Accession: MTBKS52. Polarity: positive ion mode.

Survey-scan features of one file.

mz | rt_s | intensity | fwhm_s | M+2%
518.456 | 943 | 3.6e1 | 7 | -
422.306 | 943 | 2.9e1 | 5 | -
514.522 | 943 | 2.6e1 | 3 | -
573.503 | 943 | 2.6e1 | 6 | -
393.293 | 943 | 1.5e1 | 4 | -
450.393 | 943 | 1.2e1 | 5 | -
520.481 | 943 | 5.8e1 | 27 | -
577.543 | 943 | 5.6e1 | 27 | -
591.556 | 943 | 5.5e1 | 13 | -
182.961 | 943 | 3.7e1 | 4 | -
413.262 | 943 | 2.8e1 | 3 | -
713.644 | 943 | 1.8e1 | 3 | -
617.411 | 943 | 1.7e1 | 5 | -
493.461 | 943 | 1.2e1 | 3 | -
113.962 | 943 | 9.7e0 | 6 | -
628.574 | 944 | 5.1e1 | 16 | -
585.499 | 944 | 1.7e1 | 5 | -
165.986 | 944 | 1.6e1 | 3 | -
476.420 | 944 | 1.4e1 | 5 | -
671.615 | 944 | 2.8e1 | 7 | -
639.665 | 944 | 2.7e1 | 5 | -
508.479 | 945 | 6.3e1 | 14 | -
512.511 | 945 | 6.2e1 | 42 | -
581.578 | 945 | 6.0e1 | 5 | -
542.550 | 945 | 4.8e1 | 8 | -
674.650 | 945 | 4.6e1 | 9 | -
623.615 | 945 | 4.6e1 | 7 | -
692.693 | 945 | 4.2e1 | 9 | -
535.499 | 945 | 3.5e1 | 7 | -
584.593 | 945 | 3.0e1 | 5 | -
611.623 | 945 | 2.8e1 | 4 | -
695.619 | 945 | 2.2e1 | 5 | -
472.479 | 945 | 1.7e1 | 4 | -
654.568 | 945 | 1.7e1 | 4 | -
724.632 | 945 | 1.6e1 | 3 | -
770.771 | 945 | 1.3e1 | 6 | -
567.562 | 945 | 5.8e1 | 6 | -
182.966 | 945 | 3.3e1 | 5 | -
629.580 | 945 | 3.0e1 | 5 | -
158.967 | 945 | 2.9e1 | 4 | -
587.523 | 945 | 2.8e1 | 9 | -
719.696 | 945 | 2.2e1 | 6 | -
727.657 | 945 | 1.3e1 | 8 | -
658.624 | 946 | 5.8e1 | 4 | -
688.664 | 946 | 5.0e1 | 13 | -
561.519 | 946 | 3.5e1 | 2 | -
675.638 | 946 | 3.5e1 | 8 | -
626.555 | 946 | 3.4e1 | 9 | -
583.593 | 946 | 3.4e1 | 9 | -
143.066 | 946 | 3.0e1 | 3 | -
115.963 | 946 | 2.6e1 | 8 | -
595.590 | 946 | 5.9e1 | 4 | -
570.587 | 946 | 3.5e1 | 16 | -
547.499 | 946 | 3.1e1 | 10 | -
243.883 | 946 | 2.4e1 | 4 | -
138.970 | 946 | 1.9e1 | 5 | -
715.676 | 946 | 1.8e1 | 4 | -
485.488 | 946 | 1.2e1 | 5 | -
143.958 | 947 | 6.4e1 | 19 | -
140.993 | 947 | 5.4e1 | 14 | -
661.631 | 947 | 4.1e1 | 11 | -
470.464 | 947 | 3.1e1 | 5 | -
496.483 | 947 | 6.1e1 | 4 | -
619.586 | 947 | 4.9e1 | 12 | -
690.678 | 947 | 4.3e1 | 6 | -
541.532 | 947 | 3.8e1 | 6 | -
509.478 | 947 | 3.1e1 | 7 | -
671.598 | 947 | 3.0e1 | 6 | -
527.528 | 947 | 2.9e1 | 3 | -
557.561 | 947 | 1.7e1 | 3 | -
715.685 | 947 | 1.0e1 | 6 | -
537.512 | 948 | 4.6e1 | 35 | -
528.540 | 948 | 4.0e1 | 9 | -
601.528 | 948 | 2.9e1 | 4 | -
691.672 | 948 | 2.5e1 | 4 | -
714.668 | 948 | 2.5e1 | 4 | -
478.436 | 948 | 2.4e1 | 7 | -
546.495 | 948 | 6.4e1 | 13 | -
523.501 | 948 | 4.6e1 | 7 | -
645.596 | 948 | 3.6e1 | 4 | -
495.466 | 948 | 2.0e1 | 5 | -
734.729 | 948 | 1.7e1 | 4 | -
611.499 | 948 | 1.0e1 | 6 | -
664.658 | 949 | 6.3e1 | 11 | -
525.508 | 949 | 4.6e1 | 6 | -
484.479 | 949 | 4.3e1 | 14 | -
113.014 | 949 | 3.5e1 | 10 | -
689.664 | 949 | 3.0e1 | 6 | -
485.336 | 949 | 2.9e1 | 5 | -
513.512 | 949 | 2.6e1 | 14 | -
430.437 | 949 | 1.4e1 | 5 | -
105.952 | 949 | 1.2e1 | 4 | -
634.876 | 949 | 1.1e1 | 7 | -
508.473 | 949 | 6.4e1 | 6 | -
643.580 | 949 | 3.1e1 | 6 | -
730.699 | 949 | 2.0e1 | 5 | -
507.474 | 949 | 1.9e1 | 5 | -
136.016 | 949 | 9.5e0 | 3 | -
591.566 | 950 | 5.3e1 | 4 | -
589.533 | 950 | 4.5e1 | 5 | -
506.461 | 950 | 3.8e1 | 7 | -
659.623 | 950 | 3.6e1 | 9 | -
558.492 | 950 | 3.1e1 | 5 | -
732.718 | 950 | 2.2e1 | 5 | -
430.911 | 950 | 2.2e1 | 6 | -
142.988 | 950 | 2.0e1 | 5 | -
301.137 | 950 | 1.4e1 | 4 | -
660.635 | 950 | 5.8e1 | 5 | -
577.551 | 950 | 5.1e1 | 3 | -
621.607 | 950 | 4.8e1 | 5 | -
700.651 | 950 | 4.1e1 | 4 | -
704.692 | 950 | 4.1e1 | 4 | -
631.578 | 950 | 3.6e1 | 7 | -
223.988 | 950 | 2.6e1 | 5 | -
641.568 | 950 | 2.3e1 | 7 | -
585.499 | 950 | 1.8e1 | 3 | -
129.987 | 950 | 1.6e1 | 4 | -
610.611 | 951 | 6.4e1 | 5 | -
605.571 | 951 | 5.6e1 | 8 | -
692.685 | 951 | 4.9e1 | 6 | -
633.599 | 951 | 4.5e1 | 7 | -
637.637 | 951 | 4.3e1 | 6 | -
549.506 | 951 | 3.8e1 | 4 | -
684.612 | 951 | 3.4e1 | 6 | -
545.464 | 951 | 2.1e1 | 4 | -
476.428 | 951 | 1.4e1 | 6 | -
662.654 | 951 | 6.6e1 | 5 | -
628.566 | 951 | 5.1e1 | 6 | -
635.612 | 951 | 4.8e1 | 5 | -
575.533 | 951 | 4.5e1 | 11 | -
103.957 | 951 | 2.2e1 | 4 | -
500.515 | 951 | 2.2e1 | 7 | -
508.477 | 952 | 5.5e1 | 19 | -
666.662 | 952 | 5.1e1 | 6 | -
664.665 | 952 | 6.2e1 | 4 | -
577.535 | 952 | 4.9e1 | 3 | -
642.588 | 952 | 4.5e1 | 7 | -
625.627 | 952 | 4.2e1 | 5 | -
768.728 | 952 | 1.4e1 | 7 | -
470.457 | 953 | 2.6e1 | 9 | -
613.622 | 953 | 1.9e1 | 4 | -
110.017 | 953 | 1.8e1 | 28 | -
669.591 | 953 | 1.3e1 | 4 | -
644.594 | 953 | 5.8e1 | 5 | -
507.462 | 953 | 2.4e1 | 4 | -
519.458 | 953 | 2.2e1 | 9 | -
184.889 | 953 | 1.1e1 | 4 | -
101.008 | 953 | 1.1e1 | 5 | -
593.575 | 954 | 6.3e1 | 10 | -
615.554 | 954 | 3.6e1 | 5 | -
145.950 | 954 | 2.9e1 | 9 | -
495.452 | 954 | 2.6e1 | 4 | -
470.470 | 954 | 2.6e1 | 7 | -
497.475 | 954 | 1.7e1 | 3 | -
529.539 | 954 | 1.5e1 | 8 | -
603.550 | 954 | 5.9e1 | 5 | -
676.669 | 954 | 5.3e1 | 10 | -
658.618 | 954 | 5.2e1 | 10 | -
572.520 | 954 | 4.2e1 | 5 | -
587.532 | 954 | 3.2e1 | 3 | -
700.671 | 954 | 3.2e1 | 5 | -
685.632 | 954 | 2.5e1 | 5 | -
614.560 | 955 | 6.2e1 | 15 | -
184.982 | 955 | 5.8e1 | 11 | -
607.592 | 955 | 5.3e1 | 6 | -
633.614 | 955 | 4.9e1 | 5 | -
539.528 | 955 | 4.8e1 | 6 | -
555.561 | 955 | 4.2e1 | 6 | -
478.428 | 955 | 2.4e1 | 4 | -
498.499 | 955 | 5.2e1 | 5 | -
556.566 | 955 | 4.3e1 | 8 | -
718.714 | 955 | 3.2e1 | 7 | -
514.524 | 955 | 2.8e1 | 10 | -
681.686 | 955 | 2.3e1 | 6 | -
786.796 | 955 | 1.1e1 | 5 | -
528.420 | 955 | 9.0e0 | 4 | -
551.531 | 956 | 5.6e1 | 12 | -
619.585 | 956 | 5.1e1 | 10 | -
498.490 | 956 | 4.9e1 | 4 | -
633.601 | 956 | 4.6e1 | 4 | -
541.541 | 956 | 3.6e1 | 7 | -
663.638 | 956 | 3.4e1 | 5 | -
143.066 | 956 | 3.0e1 | 10 | -
545.475 | 956 | 1.9e1 | 4 | -
136.024 | 956 | 1.4e1 | 5 | -
664.656 | 956 | 6.3e1 | 7 | -
688.672 | 956 | 5.6e1 | 6 | -
520.468 | 956 | 4.9e1 | 3 | -
642.577 | 956 | 4.8e1 | 7 | -
528.536 | 956 | 3.9e1 | 11 | -
647.609 | 956 | 3.8e1 | 3 | -
583.577 | 956 | 3.7e1 | 11 | -
687.638 | 956 | 3.1e1 | 6 | -
710.638 | 956 | 2.9e1 | 3 | -
684.611 | 956 | 2.9e1 | 3 | -
639.637 | 956 | 2.9e1 | 4 | -
384.329 | 956 | 2.5e1 | 3 | -
742.709 | 956 | 1.8e1 | 3 | -
362.922 | 956 | 1.8e1 | 4 | -
663.442 | 956 | 1.6e1 | 5 | -
609.608 | 957 | 5.9e1 | 14 | -
563.529 | 957 | 4.8e1 | 23 | -
661.638 | 957 | 3.8e1 | 7 | -
561.516 | 957 | 3.1e1 | 11 | -
662.650 | 957 | 6.4e1 | 5 | -
546.493 | 957 | 5.6e1 | 9 | -
692.697 | 957 | 4.6e1 | 4 | -
542.547 | 957 | 4.4e1 | 4 | -
744.729 | 957 | 2.4e1 | 5 | -
223.985 | 957 | 2.3e1 | 4 | -
493.456 | 957 | 1.5e1 | 5 | -
595.587 | 958 | 6.1e1 | 8 | -
674.651 | 958 | 5.9e1 | 10 | -
586.522 | 958 | 4.9e1 | 4 | -
494.464 | 958 | 4.8e1 | 16 | -
612.539 | 958 | 4.1e1 | 4 | -
500.505 | 958 | 3.2e1 | 18 | -
635.618 | 958 | 5.1e1 | 7 | -
383.309 | 958 | 4.1e1 | 4 | -
441.315 | 958 | 3.5e1 | 4 | -
484.486 | 958 | 3.4e1 | 7 | -
436.355 | 958 | 2.2e1 | 6 | -
685.432 | 958 | 1.1e1 | 3 | -
510.495 | 959 | 6.2e1 | 11 | -
690.677 | 959 | 5.2e1 | 8 | -
547.488 | 959 | 3.0e1 | 2 | -
716.686 | 959 | 3.0e1 | 6 | -
265.960 | 959 | 3.0e1 | 11 | -
393.292 | 959 | 1.5e1 | 6 | -
600.542 | 959 | 5.3e1 | 5 | -
518.453 | 959 | 3.1e1 | 4 | -
715.645 | 959 | 1.9e1 | 4 | -
593.577 | 960 | 6.5e1 | 10 | -
621.594 | 960 | 6.0e1 | 6 | -
507.469 | 960 | 2.8e1 | 9 | -
671.613 | 960 | 2.6e1 | 7 | -
730.722 | 960 | 2.2e1 | 6 | -
470.467 | 960 | 2.1e1 | 5 | -
306.889 | 960 | 1.4e1 | 5 | -
652.657 | 960 | 6.0e1 | 7 | -
628.573 | 960 | 5.6e1 | 23 | -
686.651 | 960 | 4.3e1 | 4 | -
700.662 | 960 | 4.0e1 | 10 | -
615.549 | 960 | 3.6e1 | 8 | -
698.635 | 960 | 3.2e1 | 5 | -
497.477 | 960 | 2.4e1 | 5 | -
570.463 | 960 | 2.0e1 | 6 | -
301.142 | 960 | 1.4e1 | 6 | -
637.625 | 961 | 5.2e1 | 9 | -
663.639 | 961 | 4.6e1 | 4 | -
525.520 | 961 | 3.7e1 | 3 | -
113.013 | 961 | 2.6e1 | 3 | -
103.956 | 961 | 2.4e1 | 11 | -
702.862 | 961 | 1.7e1 | 5 | -
502.429 | 961 | 1.3e1 | 4 | -
672.633 | 961 | 5.4e1 | 9 | -
692.677 | 961 | 5.0e1 | 5 | -
642.592 | 961 | 4.6e1 | 5 | -
702.666 | 961 | 4.1e1 | 4 | -
631.585 | 961 | 4.0e1 | 6 | -
726.684 | 961 | 3.0e1 | 3 | -
584.616 | 961 | 2.4e1 | 6 | -
486.501 | 961 | 2.4e1 | 6 | -
676.660 | 962 | 6.3e1 | 10 | -
623.609 | 962 | 5.5e1 | 4 | -
532.466 | 962 | 4.1e1 | 9 | -
718.690 | 962 | 3.5e1 | 6 | -
689.666 | 962 | 3.3e1 | 8 | -
657.607 | 962 | 2.9e1 | 4 | -
599.508 | 962 | 2.4e1 | 4 | -
656.590 | 963 | 5.6e1 | 7 | -
649.626 | 963 | 5.5e1 | 5 | -
555.557 | 963 | 4.8e1 | 13 | -
532.485 | 963 | 4.2e1 | 7 | -
523.495 | 963 | 3.6e1 | 6 | -
506.460 | 963 | 3.5e1 | 3 | -
140.992 | 963 | 3.3e1 | 5 | -
544.488 | 963 | 3.3e1 | 3 | -
362.922 | 963 | 3.1e1 | 4 | -
748.675 | 963 | 1.4e1 | 4 | -
565.537 | 963 | 6.1e1 | 5 | -
614.550 | 963 | 5.8e1 | 9 | -
397.288 | 963 | 4.9e1 | 11 | -
643.576 | 963 | 3.6e1 | 5 | -
511.501 | 963 | 3.1e1 | 4 | -
466.447 | 963 | 1.8e1 | 5 | -
672.623 | 964 | 6.4e1 | 20 | -
586.515 | 964 | 6.0e1 | 6 | -
607.584 | 964 | 5.9e1 | 6 | -
577.538 | 964 | 4.4e1 | 4 | -
527.531 | 964 | 3.4e1 | 7 | -
145.953 | 964 | 2.6e1 | 2 | -
658.613 | 964 | 6.2e1 | 11 | -
629.560 | 964 | 3.7e1 | 3 | -
146.981 | 964 | 3.6e1 | 10 | -
413.262 | 964 | 3.3e1 | 3 | -
716.688 | 964 | 2.9e1 | 6 | -
449.362 | 964 | 1.5e1 | 5 | -
102.090 | 964 | 1.4e1 | 4 | -
115.964 | 964 | 1.2e1 | 5 | -
136.017 | 964 | 1.2e1 | 5 | -
610.618 | 965 | 6.2e1 | 3 | -
541.536 | 965 | 3.7e1 | 5 | -
705.694 | 965 | 2.2e1 | 5 | -
715.674 | 965 | 1.9e1 | 5 | -
586.532 | 965 | 4.9e1 | 6 | -
670.619 | 965 | 4.4e1 | 22 | -
549.509 | 965 | 3.7e1 | 7 | -
726.676 | 965 | 2.4e1 | 3 | -
685.443 | 965 | 1.6e1 | 4 | -
772.739 | 965 | 1.2e1 | 5 | -
631.575 | 966 | 4.6e1 | 4 | -
542.550 | 966 | 4.4e1 | 4 | -
680.679 | 966 | 4.3e1 | 4 | -
143.065 | 966 | 2.3e1 | 6 | -
717.695 | 966 | 2.1e1 | 3 | -
468.442 | 966 | 1.7e1 | 7 | -
661.630 | 966 | 4.7e1 | 8 | -
498.496 | 966 | 4.2e1 | 6 | -
703.685 | 966 | 3.2e1 | 6 | -
656.603 | 967 | 5.5e1 | 11 | -
111.520 | 967 | 3.1e1 | 7 | -
533.486 | 967 | 2.5e1 | 6 | -
609.600 | 967 | 5.5e1 | 14 | -
184.980 | 967 | 3.3e1 | 5 | -
732.737 | 967 | 2.9e1 | 7 | -
113.014 | 967 | 1.7e1 | 7 | -
100.012 | 967 | 1.7e1 | 7 | -
557.462 | 967 | 1.5e1 | 5 | -
469.921 | 967 | 1.3e1 | 5 | -
528.540 | 968 | 3.4e1 | 8 | -
641.579 | 968 | 2.6e1 | 4 | -
513.518 | 968 | 2.5e1 | 3 | -
678.685 | 968 | 5.5e1 | 10 | -
649.641 | 968 | 5.2e1 | 8 | -
184.985 | 968 | 5.0e1 | 5 | -
519.451 | 968 | 1.5e1 | 4 | -
481.447 | 968 | 1.4e1 | 4 | -
534.491 | 969 | 6.4e1 | 9 | -
546.494 | 969 | 5.0e1 | 2 | -
563.526 | 969 | 5.0e1 | 18 | -
690.668 | 969 | 4.5e1 | 4 | -
482.464 | 969 | 3.7e1 | 4 | -
601.533 | 969 | 3.6e1 | 8 | -
687.641 | 969 | 3.0e1 | 3 | -
569.425 | 969 | 1.5e1 | 2 | -
571.465 | 969 | 1.5e1 | 4 | -
651.643 | 969 | 6.0e1 | 11 | -
635.616 | 969 | 5.7e1 | 6 | -
591.561 | 969 | 5.3e1 | 7 | -
657.596 | 969 | 3.9e1 | 6 | -
714.675 | 969 | 3.2e1 | 8 | -
518.467 | 969 | 2.6e1 | 5 | -
186.977 | 969 | 1.9e1 | 4 | -
688.661 | 970 | 5.3e1 | 13 | -
647.618 | 970 | 4.8e1 | 5 | -
589.544 | 970 | 4.4e1 | 6 | -
525.517 | 970 | 3.4e1 | 8 | -
566.876 | 970 | 3.0e1 | 4 | -
587.527 | 970 | 2.6e1 | 3 | -
141.958 | 970 | 2.6e1 | 4 | -
774.730 | 970 | 1.4e1 | 4 | -
186.149 | 970 | 1.4e1 | 5 | -
553.541 | 970 | 6.4e1 | 37 | -
559.485 | 970 | 3.0e1 | 5 | -
626.650 | 970 | 2.7e1 | 4 | -
605.568 | 971 | 6.2e1 | 8 | -
637.632 | 971 | 5.7e1 | 16 | -
718.705 | 971 | 4.2e1 | 14 | -
544.478 | 971 | 3.5e1 | 11 | -
484.479 | 971 | 3.5e1 | 11 | -
556.576 | 971 | 3.5e1 | 7 | -
397.286 | 971 | 2.6e1 | 8 | -
393.299 | 971 | 2.2e1 | 9 | -
443.315 | 971 | 1.6e1 | 5 | -
522.501 | 971 | 6.2e1 | 6 | -
690.677 | 971 | 5.9e1 | 7 | -
496.477 | 971 | 5.3e1 | 5 | -
520.486 | 971 | 4.7e1 | 4 | -
614.552 | 971 | 4.7e1 | 5 | -
645.590 | 971 | 4.4e1 | 6 | -
542.549 | 971 | 3.8e1 | 3 | -
407.325 | 971 | 3.5e1 | 2 | -
561.519 | 971 | 3.1e1 | 3 | -
744.715 | 971 | 2.8e1 | 6 | -
129.987 | 971 | 2.6e1 | 16 | -
681.674 | 971 | 2.4e1 | 5 | -
515.519 | 971 | 1.2e1 | 4 | -
656.599 | 972 | 5.1e1 | 5 | -
520.478 | 972 | 4.7e1 | 8 | -
677.668 | 972 | 3.8e1 | 7 | -
100.507 | 972 | 3.6e1 | 13 | -
696.653 | 972 | 3.4e1 | 5 | -
654.586 | 972 | 3.4e1 | 7 | -
250.171 | 972 | 1.4e1 | 6 | -
336.320 | 972 | 6.1e1 | 5 | -
686.646 | 972 | 5.3e1 | 16 | -
551.524 | 972 | 5.0e1 | 8 | -
702.670 | 972 | 3.6e1 | 5 | -
640.566 | 972 | 3.3e1 | 5 | -
